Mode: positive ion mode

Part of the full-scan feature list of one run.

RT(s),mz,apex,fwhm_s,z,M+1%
876,433.246,3.6e1,7,-,-
876,988.506,1.9e1,4,-,-
876,520.479,1.6e1,4,-,-
877,1021.467,4.9e1,10,-,-
877,223.992,2.8e1,7,-,-
877,511.737,2.3e1,2,-,-
877,506.255,5.4e1,6,-,-
877,537.186,4.3e1,7,-,-
878,158.968,1.6e1,13,-,-
878,640.117,1.6e1,5,-,-
878,140.996,3.2e1,5,-,-
878,272.096,1.8e1,4,-,-
878,948.540,1.7e1,7,-,-
879,512.226,3.3e1,9,-,-
879,967.564,3.3e1,4,-,-
880,636.294,4.1e1,4,-,-
880,536.196,2.9e1,25,-,-
880,269.093,2.5e1,5,-,-
880,304.981,2.1e1,8,-,-
880,241.888,1.9e1,6,-,-
880,502.725,1.9e1,9,-,-
880,738.390,5.9e1,3,-,-
880,588.247,4.4e1,4,-,-
880,485.295,3.1e1,8,-,-
880,494.464,2.6e1,6,-,-
880,691.452,2.5e1,3,-,-
880,271.601,2.4e1,5,-,-
880,1019.452,1.6e1,5,-,-
880,625.817,1.5e1,5,-,-
880,619.430,1.5e1,4,-,-
881,659.292,7.7e1,3,-,-
881,530.403,5.1e1,6,-,-
881,1022.467,3.6e1,14,-,-
881,721.381,3.2e1,4,-,-
881,589.252,3.0e1,3,-,-
881,528.330,2.6e1,13,-,-
881,1024.468,2.0e1,8,-,-
881,480.446,1.8e1,5,-,-
881,312.264,6.4e1,20,-,-
881,497.325,3.4e1,5,-,-
881,547.386,1.8e1,6,-,-
881,245.886,1.7e1,5,-,-
881,632.613,1.5e1,3,-,-
882,617.417,7.7e1,6,-,-
882,966.541,5.6e1,9,1,93
882,754.509,5.5e1,4,1,44
882,599.418,5.3e1,10,-,-
882,633.413,3.4e1,8,-,-
882,484.281,2.8e1,9,-,-
882,592.581,2.1e1,5,-,-
882,615.410,7.2e1,5,-,-
882,184.989,6.3e1,6,-,-
882,754.523,4.8e1,5,1,51
882,987.526,4.4e1,20,-,-
882,354.330,4.0e1,3,-,-
882,383.184,3.3e1,4,-,-
882,673.432,2.6e1,3,-,-
882,291.112,2.1e1,7,-,-
882,988.516,2.0e1,7,-,-
883,633.426,3.6e1,5,-,-
883,144.983,1.7e1,4,-,-
883,539.698,1.6e1,3,-,-
883,608.623,1.6e1,3,-,-
883,540.450,1.5e1,4,-,-
883,947.531,3.5e1,3,-,-
883,618.428,3.1e1,5,-,-
883,606.598,2.3e1,10,-,-
883,676.670,1.6e1,6,-,-
883,560.526,1.5e1,3,-,-
884,543.193,3.3e1,8,-,-
884,510.500,2.0e1,5,-,-
884,514.305,1.6e1,4,-,-
884,511.228,5.4e1,7,-,-
884,290.608,5.4e1,8,-,-
884,141.980,5.1e1,4,-,-
884,537.191,4.4e1,13,-,-
884,142.990,2.7e1,7,-,-
884,478.438,2.1e1,4,-,-
885,467.271,7.8e1,5,-,-
885,143.962,6.1e1,18,-,-
885,1023.463,4.3e1,18,-,-
885,1025.463,2.0e1,6,-,-
885,966.554,6.7e1,12,-,-
885,1021.466,5.6e1,10,-,-
885,243.885,5.2e1,8,-,-
885,502.228,3.8e1,19,-,-
885,550.528,1.8e1,10,-,-
885,781.326,1.7e1,4,-,-
886,290.614,6.0e1,10,-,-
886,270.598,5.2e1,28,-,-
886,433.238,4.7e1,11,-,-
886,641.116,3.6e1,5,-,-
886,223.988,3.2e1,5,-,-
886,691.448,2.2e1,6,-,-
886,634.631,1.8e1,7,-,-
886,539.682,1.5e1,3,-,-
887,512.237,3.5e1,15,-,-
887,269.101,2.2e1,4,-,-
887,494.479,2.0e1,9,-,-
887,302.978,5.1e1,14,-,-
